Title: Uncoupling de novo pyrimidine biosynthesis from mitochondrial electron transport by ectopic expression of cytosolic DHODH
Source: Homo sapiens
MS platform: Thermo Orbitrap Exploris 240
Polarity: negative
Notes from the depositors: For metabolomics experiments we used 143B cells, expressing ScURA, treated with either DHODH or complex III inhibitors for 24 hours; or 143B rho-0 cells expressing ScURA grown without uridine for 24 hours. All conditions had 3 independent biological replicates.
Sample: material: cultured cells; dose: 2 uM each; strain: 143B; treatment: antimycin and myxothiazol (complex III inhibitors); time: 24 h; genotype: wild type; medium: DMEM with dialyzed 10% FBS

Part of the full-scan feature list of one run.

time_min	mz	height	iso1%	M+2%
4.73	199.000	1.3e5	-	-
4.74	185.118	1.9e5	-	-
4.74	167.035	1.7e5	-	-
4.76	328.058	1.9e5	-	-
4.76	206.047	1.7e5	-	-
4.76	102.064	1.6e5	-	-
4.76	253.217	1.6e5	-	-
4.78	60.009	2.1e5	-	-
4.78	158.023	1.9e5	-	-
4.78	115.076	1.4e5	-	-
4.79	158.029	1.3e6	-	-
4.79	86.025	2.0e5	-	-
4.81	315.052	2.0e5	-	-
4.82	325.184	1.7e5	-	-
4.82	76.970	1.1e5	-	-
4.84	96.009	2.9e5	-	-
4.84	316.056	1.6e5	-	-
4.85	61.000	5.9e5	-	-
4.85	548.127	1.8e5	-	-
4.85	353.013	1.4e5	-	-
4.87	316.062	7.2e5	-	-
4.87	114.020	3.4e5	-	-
4.87	219.000	2.1e5	-	-
4.87	359.021	1.5e5	-	-
4.87	129.039	1.4e5	-	-
4.88	368.113	6.3e5	-	-
4.90	150.040	1.9e5	-	-
4.92	61.000	6.2e5	-	-
4.92	73.030	5.8e5	-	-
4.93	179.007	6.3e5	-	-
4.93	517.054	3.4e5	-	-
4.93	311.169	1.5e5	-	-
4.95	192.034	3.7e5	-	-
4.95	87.045	2.2e5	-	-
4.96	269.249	1.4e5	-	-
4.98	159.030	2.6e5	-	-
4.99	256.951	1.5e6	-	-
5.02	429.154	6.1e5	26	-
5.02	338.044	4.0e5	-	-
5.02	205.160	2.3e5	-	-
5.02	158.023	2.1e5	-	-
5.02	354.106	1.9e5	-	-
5.02	265.057	1.8e5	-	-
5.02	609.169	1.8e5	-	-
5.05	80.965	3.9e5	-	-
5.05	184.961	2.5e5	-	-
5.05	115.076	1.8e5	-	-
5.07	407.172	3.9e5	-	-
5.09	383.097	8.4e5	27	-
5.09	255.237	1.9e5	-	-
5.09	167.058	1.2e5	-	-
5.10	414.170	4.2e5	-	-
5.10	238.128	1.7e5	-	-
5.10	165.041	1.6e5	-	-
5.10	185.118	1.1e5	-	-
5.15	225.064	7.9e5	-	-
5.15	60.999	4.3e5	-	-
5.16	594.185	2.1e5	-	-
5.16	96.009	1.8e5	-	-
5.18	60.986	5.5e5	-	-
5.18	226.863	4.4e5	-	-
5.21	378.115	6.8e5	-	-
5.21	129.019	1.3e5	-	-
5.22	316.056	1.5e5	-	-
5.22	61.007	1.4e5	-	-
5.24	255.237	1.7e5	-	-
5.24	281.249	1.6e5	-	-
5.26	101.061	1.6e6	-	-
5.26	85.030	2.3e5	-	-
5.26	71.014	2.1e5	-	-
5.26	115.076	1.8e5	-	-
5.26	548.128	1.7e5	-	-
5.26	259.130	1.6e5	-	-
5.29	116.072	1.7e6	-	-
5.29	359.021	2.4e5	-	-
5.30	165.041	1.7e5	-	-
5.32	128.997	2.4e5	-	-
5.33	179.007	7.6e5	-	-
5.35	297.244	1.7e5	-	-
5.36	219.000	3.1e5	-	-
5.36	89.043	1.8e5	-	-
5.36	187.097	1.6e5	-	-
5.38	76.970	2.4e5	-	-
5.40	115.004	4.8e5	-	-
5.43	60.999	4.8e5	-	-
5.43	257.240	2.0e5	-	-
5.43	346.068	1.9e5	-	-
5.43	167.058	1.5e5	-	-
5.47	226.864	3.8e5	-	-
5.49	165.041	1.5e5	-	-
5.50	235.121	2.2e5	-	-
5.50	102.056	2.1e5	-	-
5.50	178.903	1.3e5	-	-
5.52	242.003	7.9e5	-	-
5.55	253.217	1.5e5	-	-
5.58	60.999	4.5e5	-	-
5.58	297.243	1.6e5	-	-
5.60	131.071	1.4e5	-	-
5.63	286.054	4.0e5	-	-
5.63	330.991	2.7e5	-	-
5.63	281.249	1.7e5	-	-
5.64	171.066	5.7e5	-	-
5.64	206.047	2.4e5	-	-
5.66	135.030	8.4e5	-	-
5.66	205.160	2.0e5	-	-
5.66	255.237	1.7e5	-	-
5.66	74.025	1.6e5	-	-
5.67	124.122	1.0e6	-	-
5.67	283.078	2.5e5	-	-
5.67	87.045	2.1e5	-	-
5.69	573.115	4.7e5	-	-
5.69	100.986	2.5e5	-	-
5.77	86.025	1.0e5	-	-
5.78	94.981	1.4e6	-	-
5.78	151.061	2.1e5	-	-
5.80	114.056	2.0e6	7	-
5.80	91.022	6.2e5	-	-
5.80	140.919	2.2e5	-	-
5.80	96.009	1.7e5	-	-
5.80	167.058	1.2e5	-	-
5.81	142.917	1.9e5	-	-
5.81	143.071	1.2e5	-	-
5.81	224.013	1.2e5	-	-
5.83	60.987	6.0e5	-	-
5.83	61.000	5.1e5	-	-
5.83	146.966	1.7e5	-	-
5.83	297.244	1.3e5	-	-
5.88	102.056	1.9e5	-	-
5.88	157.087	1.5e5	-	-
5.88	163.896	1.3e5	-	-
5.89	302.007	2.2e5	-	-
5.91	252.884	3.0e5	-	-
5.91	300.009	2.2e5	-	-
5.91	71.014	1.3e5	-	-
5.92	82.030	1.1e5	-	-
5.94	192.033	3.8e5	-	-
5.94	258.056	3.0e5	-	-
5.94	165.894	2.1e5	-	-
5.94	138.875	1.8e5	-	-
5.94	189.035	1.7e5	-	-
5.95	134.895	1.1e6	-	-
5.95	187.038	3.0e5	-	-
5.95	119.947	1.5e5	-	-
5.95	237.134	1.2e5	-	-
5.97	180.067	1.6e6	-	-
5.97	61.001	5.1e5	-	-
5.97	226.864	4.0e5	-	-
5.98	184.823	1.9e5	-	-
5.98	199.000	1.6e5	-	-
6.00	60.999	3.5e5	-	-
6.00	202.072	2.0e5	-	-
6.00	102.064	1.5e5	-	-
6.00	143.108	1.5e5	-	-
6.00	115.076	1.2e5	-	-
6.02	78.919	1.8e6	-	-
6.02	197.808	1.5e6	-	-
6.02	195.811	1.1e6	-	-
6.02	199.805	1.0e6	-	-
6.02	192.033	3.7e5	-	-
6.02	114.020	1.4e5	-	-
6.02	311.169	1.1e5	-	-
6.02	275.098	9.9e4	-	-
6.03	180.827	2.2e5	-	-
6.03	241.217	1.9e5	-	-
6.03	329.172	1.7e5	-	-
6.03	232.094	1.6e5	-	-
6.03	363.971	1.1e5	-	-
6.05	80.917	2.2e6	-	-
6.05	256.059	9.3e5	-	-
6.05	206.067	3.5e5	-	-
6.05	182.825	3.4e5	-	-
6.05	417.179	1.6e5	-	-
6.05	353.942	1.4e5	-	-
6.05	225.099	1.3e5	-	-
6.06	215.033	1.2e6	-	-
6.06	128.035	9.5e5	-	-
6.06	136.892	4.3e5	-	-
6.06	293.176	4.0e5	-	-
6.06	290.007	3.3e5	-	-
6.06	292.005	3.2e5	-	-
6.06	170.997	3.0e5	-	-
6.06	290.088	2.1e5	-	-
6.06	86.000	1.3e5	-	-
6.08	197.808	7.3e5	-	-
6.08	205.083	3.5e5	-	-
6.08	293.114	1.9e5	-	-
6.08	175.072	1.9e5	-	-
6.08	169.834	1.8e5	-	-
6.08	164.838	1.8e5	-	-
6.08	279.099	1.4e5	-	-
6.08	71.014	9.9e4	-	-
6.09	237.124	1.6e6	15	-
6.09	328.168	8.5e5	-	-
6.09	383.122	5.0e5	-	-
6.09	196.065	4.7e5	-	-
6.09	273.101	3.3e5	-	-
6.09	441.080	3.3e5	-	-
6.09	312.908	3.1e5	-	-
6.09	202.083	3.0e5	-	-
6.09	178.054	2.1e5	-	-
6.09	214.047	2.1e5	-	-
6.09	332.916	2.0e5	-	-
6.09	304.016	2.0e5	-	-
6.09	253.999	1.9e5	-	-
6.09	283.973	1.8e5	-	-
6.09	314.905	1.6e5	-	-
6.09	313.908	1.5e5	-	-
6.09	242.078	1.4e5	-	-
6.09	242.103	1.3e5	-	-
6.09	196.062	1.1e5	-	-
6.11	208.935	1.3e6	-	-
6.11	188.093	7.1e5	-	-
6.11	174.947	3.5e5	-	-
6.11	330.919	3.2e5	-	-
6.11	136.878	2.6e5	-	-
6.11	187.109	2.2e5	-	-
6.11	306.013	1.9e5	-	-
6.11	507.071	1.7e5	-	-
6.11	224.166	1.6e5	-	-
6.11	391.154	1.6e5	-	-
6.11	201.088	1.5e5	-	-
6.11	85.030	1.4e5	-	-
6.11	258.921	1.2e5	-	-
6.11	509.068	1.1e5	-	-
6.12	449.112	5.6e5	-	-
6.12	210.932	4.6e5	-	-
6.12	169.098	4.4e5	-	-
6.12	240.022	3.2e5	-	-
6.12	330.166	2.5e5	-	-
6.12	451.109	2.5e5	-	-
6.12	325.184	1.6e5	-	-
6.12	150.887	1.3e5	-	-
6.12	499.039	1.2e5	-	-
6.12	185.155	1.2e5	-	-
6.14	443.077	1.2e5	-	-
6.15	217.030	2.1e6	-	-
6.15	138.875	2.7e5	-	-
6.15	98.974	9.7e4	-	-
6.17	134.943	1.9e5	-	-
6.17	74.025	1.8e5	-	-
6.17	205.075	1.2e5	-	-
6.19	132.946	4.9e5	-	-
6.19	164.839	4.5e5	-	-
6.19	119.050	2.8e5	-	-
6.19	252.942	1.5e5	-	-
6.19	135.069	1.5e5	-	-
6.19	450.116	1.4e5	-	-
6.19	355.939	1.3e5	-	-
6.19	276.932	1.3e5	-	-
6.19	166.994	1.0e5	-	-
6.20	306.076	3.7e5	-	-
6.20	182.071	1.3e5	-	-
6.20	146.863	1.1e5	-	-
6.20	693.327	8.9e4	-	-
6.22	94.925	1.3e6	-	-
6.22	295.984	3.2e5	-	-
6.22	96.922	2.9e5	-	-
6.22	198.954	2.6e5	-	-
6.22	339.199	1.2e5	-	-
6.22	361.140	7.9e4	-	-
6.23	245.043	2.1e6	-	-
6.23	78.919	1.9e6	-	-
6.23	164.039	3.6e5	20	-
6.23	60.999	3.3e5	-	-
6.23	297.981	3.1e5	-	-
6.23	246.109	3.0e5	-	-
6.23	377.085	2.3e5	-	-
6.23	168.832	1.3e5	-	-
6.23	134.061	9.7e4	-	-
6.25	181.070	1.5e6	-	-
6.25	248.054	1.0e6	-	-
6.25	238.025	8.9e5	-	-
6.25	247.061	3.1e5	-	-
6.25	108.902	1.0e5	-	-
6.26	260.980	1.4e5	-	-
6.26	258.982	1.3e5	-	-
6.26	199.098	8.1e4	-	-
6.28	87.009	7.0e5	-	-
6.28	60.995	3.8e5	-	-
6.28	288.909	1.5e5	-	-
6.28	297.244	1.5e5	-	-
6.28	181.064	8.2e4	-	-
6.29	197.808	1.9e6	-	-
6.29	195.811	1.4e6	-	-
6.29	164.840	8.1e5	-	-
6.29	162.839	5.8e5	-	-
6.29	218.103	4.6e5	-	-
6.29	286.912	4.3e5	-	-
6.29	136.892	4.1e5	-	-
6.29	283.030	4.0e5	-	-
6.29	60.986	3.1e5	-	-
6.29	209.934	2.7e5	-	-
6.29	232.925	2.3e5	-	-
6.29	144.866	1.8e5	-	-
6.29	361.006	1.4e5	-	-
6.29	131.071	1.2e5	-	-
6.29	143.108	1.1e5	-	-
6.29	399.096	8.8e4	-	-
6.31	216.043	1.9e6	12	35
6.31	174.957	7.6e5	-	-
6.31	196.065	6.4e5	-	-
6.31	165.837	4.5e5	-	-
6.31	61.000	2.7e5	-	-
6.31	359.124	2.5e5	-	-
6.31	273.120	2.2e5	-	-
6.31	163.040	2.1e5	-	-
6.31	161.046	1.8e5	-	-
6.31	60.981	1.2e5	-	-
6.31	145.062	1.2e5	-	-
6.31	99.045	9.2e4	-	-
6.31	507.071	8.7e4	-	-
6.32	92.928	1.7e6	-	-
6.32	166.837	2.5e5	-	-
6.32	246.046	1.9e5	-	-
6.32	156.946	1.6e5	-	-
6.34	179.056	5.7e5	-	-
6.34	216.099	2.3e5	-	-
6.34	319.006	1.6e5	-	-
6.34	199.134	9.1e4	-	-
6.36	166.835	2.6e5	-	-
6.36	257.240	1.6e5	-	-
6.36	131.046	1.3e5	-	-
6.36	311.169	1.2e5	-	-
6.36	86.000	1.1e5	-	-
6.36	61.005	7.9e4	-	-
6.37	286.054	2.5e5	-	-
6.37	191.067	1.7e5	-	-
6.39	112.986	1.6e6	-	-
6.39	259.130	4.5e5	-	-
6.39	245.114	3.5e5	-	-
6.39	157.087	2.0e5	-	-
6.39	185.118	1.5e5	-	-
6.39	175.072	1.5e5	-	-
6.39	227.104	1.1e5	-	-
6.39	63.680	9.6e4	-	-
6.39	173.082	9.5e4	-	-
6.39	222.044	6.3e4	-	-
6.40	573.115	1.8e6	29	16
6.40	87.009	1.0e6	-	-
6.40	376.118	3.8e5	-	-
6.40	121.029	1.0e5	-	-
6.40	103.999	9.6e4	-	-
6.40	202.803	5.1e4	-	-
6.42	253.217	2.0e5	-	-
6.42	286.556	8.4e4	-	-
6.42	498.991	8.3e4	-	-
6.42	144.030	7.2e4	-	-
6.43	143.108	1.1e5	-	-
6.43	115.004	1.1e5	-	-
6.43	184.961	8.7e4	-	-
6.43	279.098	7.3e4	-	-
6.45	92.928	1.6e6	-	-
6.45	196.065	3.4e5	-	-
6.45	87.045	1.4e5	-	-
6.45	215.030	8.5e4	-	-
6.46	197.808	1.1e6	-	-
6.46	61.000	2.8e5	-	-
6.46	172.958	1.1e5	-	-
6.46	131.071	7.5e4	-	-
6.48	112.986	1.8e6	-	-
6.48	174.957	8.4e5	-	-
6.49	332.146	7.3e4	-	-
6.49	183.103	6.7e4	-	-
6.49	112.040	5.2e4	-	-
6.51	362.102	1.6e5	-	-
6.51	200.806	1.4e5	-	-
6.51	659.331	9.6e4	-	-
6.51	96.009	6.1e4	-	-
6.51	153.231	4.4e4	-	-
6.53	730.002	1.1e5	-	-
6.53	836.674	1.0e5	-	-
6.53	213.186	8.2e4	-	-
6.54	87.009	1.2e6	-	-
6.54	804.002	1.3e5	-	-
6.54	784.149	1.2e5	-	-
6.54	731.999	9.6e4	-	-
6.54	108.902	4.9e4	-	-
6.56	642.330	6.4e4	-	-
6.57	70.946	8.8e5	-	-
6.57	72.943	8.0e5	-	-
6.57	143.071	1.8e5	-	-
6.57	281.249	1.6e5	-	-
6.57	401.215	9.4e4	-	-
6.59	164.840	2.3e5	-	-
6.59	499.656	1.7e5	-	-
6.59	801.339	1.2e5	-	-
6.60	162.839	1.1e6	-	-
6.60	164.837	4.6e5	-	-
6.60	196.065	1.7e5	-	-
6.60	269.249	8.1e4	-	-
6.60	76.970	7.0e4	-	-
6.60	217.052	6.0e4	-	-
6.60	61.005	5.7e4	-	-
6.63	169.098	1.3e5	-	-
6.63	157.037	8.6e4	-	-
6.63	357.981	7.6e4	-	-
6.63	640.332	7.5e4	-	-
6.65	94.981	4.5e5	-	-
6.65	72.993	1.9e5	-	-
6.65	289.070	1.5e5	-	-
